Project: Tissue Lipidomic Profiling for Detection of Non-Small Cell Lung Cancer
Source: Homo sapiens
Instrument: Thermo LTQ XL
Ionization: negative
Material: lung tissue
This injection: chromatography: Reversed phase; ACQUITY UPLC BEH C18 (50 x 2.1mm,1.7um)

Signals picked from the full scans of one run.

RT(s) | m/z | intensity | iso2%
736 | 172.829 | 8.2e4 | -
736 | 112.988 | 7.1e4 | -
736 | 227.057 | 7.0e4 | -
736 | 170.046 | 7.0e4 | -
736 | 203.057 | 5.9e4 | -
736 | 924.642 | 5.4e4 | -
737 | 248.960 | 6.3e5 | -
737 | 405.108 | 4.8e5 | -
737 | 146.035 | 3.6e5 | -
737 | 133.039 | 2.8e5 | -
737 | 145.051 | 2.2e5 | -
737 | 183.067 | 1.5e5 | -
737 | 301.085 | 1.2e5 | -
737 | 168.835 | 1.1e5 | -
737 | 147.030 | 1.0e5 | -
737 | 342.129 | 8.1e4 | -
737 | 151.050 | 6.6e4 | -
737 | 201.077 | 6.4e4 | -
737 | 152.977 | 6.3e4 | -
737 | 751.516 | 5.2e4 | -
738 | 142.040 | 3.5e5 | -
738 | 531.174 | 3.2e5 | -
738 | 187.062 | 1.2e5 | -
738 | 920.677 | 9.7e4 | -
738 | 170.071 | 9.6e4 | -
738 | 530.178 | 8.6e4 | -
738 | 801.532 | 7.0e4 | -
738 | 697.575 | 5.7e4 | -
739 | 148.050 | 2.7e5 | -
739 | 239.028 | 2.2e5 | -
739 | 165.905 | 1.1e5 | -
739 | 157.040 | 1.0e5 | -
739 | 163.050 | 8.5e4 | -
739 | 213.041 | 7.6e4 | -
739 | 748.570 | 7.2e4 | -
739 | 153.029 | 5.8e4 | -
740 | 130.040 | 4.1e5 | -
740 | 122.035 | 2.2e5 | -
740 | 171.067 | 1.7e5 | -
740 | 197.962 | 1.6e5 | -
740 | 373.141 | 1.1e5 | -
740 | 168.056 | 1.1e5 | -
740 | 195.024 | 8.3e4 | -
740 | 215.057 | 6.5e4 | -
740 | 348.958 | 5.8e4 | -
740 | 678.529 | 5.5e4 | -
740 | 734.548 | 5.4e4 | -
741 | 144.056 | 2.7e5 | -
741 | 702.545 | 2.7e5 | -
741 | 278.039 | 8.9e4 | -
741 | 220.062 | 7.3e4 | -
741 | 292.055 | 7.0e4 | -
741 | 154.973 | 6.7e4 | -
741 | 239.057 | 6.6e4 | -
741 | 214.062 | 6.3e4 | -
741 | 117.044 | 6.0e4 | -
741 | 431.141 | 5.5e4 | -
741 | 666.060 | 5.2e4 | -
743 | 683.529 | 1.1e5 | -
743 | 188.046 | 1.1e5 | -
743 | 117.019 | 8.4e4 | -
744 | 132.055 | 1.8e5 | -
744 | 162.030 | 1.2e5 | -
744 | 176.046 | 1.1e5 | -
744 | 840.658 | 6.5e4 | -
744 | 369.121 | 6.0e4 | -
745 | 146.965 | 1.6e5 | -
746 | 196.910 | 9.8e4 | -
746 | 743.616 | 6.3e4 | -
746 | 209.083 | 6.3e4 | -
746 | 221.082 | 6.1e4 | -
746 | 169.040 | 5.2e4 | -
747 | 157.051 | 3.2e5 | -
747 | 1178.781 | 2.1e5 | 28
747 | 794.614 | 1.5e5 | -
747 | 703.549 | 1.0e5 | -
747 | 186.066 | 1.0e5 | -
747 | 211.062 | 8.3e4 | -
747 | 162.981 | 7.7e4 | -
747 | 921.680 | 6.3e4 | -
747 | 144.027 | 5.2e4 | -
748 | 118.040 | 2.0e5 | -
748 | 236.029 | 7.3e4 | -
748 | 501.092 | 6.3e4 | -
748 | 171.055 | 5.6e4 | -
750 | 275.069 | 5.3e4 | -
751 | 181.051 | 2.0e5 | -
751 | 120.055 | 1.8e5 | -
751 | 260.983 | 9.5e4 | -
751 | 150.030 | 7.5e4 | -
751 | 192.031 | 5.4e4 | -
752 | 159.067 | 1.5e5 | -
752 | 158.071 | 9.2e4 | -
752 | 317.050 | 7.9e4 | -
752 | 112.988 | 6.5e4 | -
752 | 224.057 | 6.2e4 | -
752 | 190.061 | 5.7e4 | -
752 | 871.663 | 5.3e4 | -
753 | 779.577 | 2.4e5 | -
753 | 162.066 | 1.1e5 | -
